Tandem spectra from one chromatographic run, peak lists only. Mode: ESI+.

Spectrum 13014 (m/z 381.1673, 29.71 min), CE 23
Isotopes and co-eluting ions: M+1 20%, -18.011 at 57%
50.3638,53
59.1044,51
60.1973,54
70.0248,57
92.5222,58
95.7148,55
175.6800,60
180.6677,55
220.4584,55
381.1671,1000

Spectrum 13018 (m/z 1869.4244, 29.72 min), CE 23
154.0591,835
167.8230,721
224.3549,683
296.5178,1000
371.7010,741
387.1975,856
677.6399,895
1063.4539,758
1484.5897,840

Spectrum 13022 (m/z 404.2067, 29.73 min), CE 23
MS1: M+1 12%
72.0110,552
73.8925,521
128.9708,578
202.0659,1000
228.9614,930

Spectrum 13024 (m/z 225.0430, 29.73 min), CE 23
115.1415,232
225.0430,1000

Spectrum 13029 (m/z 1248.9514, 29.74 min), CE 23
183.8322,476
202.0892,769
228.9640,1000
617.4138,419
724.0456,507
878.2076,540
1018.3091,493
1033.8809,505

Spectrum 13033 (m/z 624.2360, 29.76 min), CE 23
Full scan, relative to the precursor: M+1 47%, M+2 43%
69.9857,133
98.0469,135
112.1111,126
202.0777,1000
325.1850,135
385.1985,151
444.5347,135
469.4241,146
522.9580,162
564.5483,146

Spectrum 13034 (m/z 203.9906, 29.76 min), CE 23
73.8837,127
79.9009,125
88.9781,147
95.0771,111
198.2348,150
202.0773,731
203.9907,1000

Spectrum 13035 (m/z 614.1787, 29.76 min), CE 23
174.8914,150
202.0776,1000
214.9648,124
228.9661,838
277.8070,140
366.4420,164
393.6591,170
395.8065,167

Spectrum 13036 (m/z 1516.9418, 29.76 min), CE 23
202.0783,1000
395.9192,257
401.9471,260
468.5710,235
1284.4646,273

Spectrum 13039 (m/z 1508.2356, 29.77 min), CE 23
157.1789,173
164.1150,176
202.0775,1000
203.0842,268
218.7923,186
218.8095,182
226.7981,186
228.9700,254
259.2808,203
315.7635,202
351.9366,173
563.5206,183
1085.2271,244
1488.0859,225

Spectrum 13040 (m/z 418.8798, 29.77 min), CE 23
52.9743,132
95.0488,119
99.9774,124
105.1245,135
112.0654,126
158.1087,131
202.0776,1000
228.9567,391
228.9727,453
315.9959,130
406.1710,152

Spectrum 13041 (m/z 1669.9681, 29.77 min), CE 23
157.2136,174
184.2690,177
202.0780,1000
228.9704,852
318.7076,146
321.9391,145
355.8158,189
628.9200,144
731.5255,161
1283.0991,189

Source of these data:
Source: Homo sapiens
Instrument: Thermo Orbitrap Exploris 240
Material: cultured fibroblast cells
Treatment: mock infection
Strain: HFF-hTERT fibroblasts
Time: 72 hours post infection
Sample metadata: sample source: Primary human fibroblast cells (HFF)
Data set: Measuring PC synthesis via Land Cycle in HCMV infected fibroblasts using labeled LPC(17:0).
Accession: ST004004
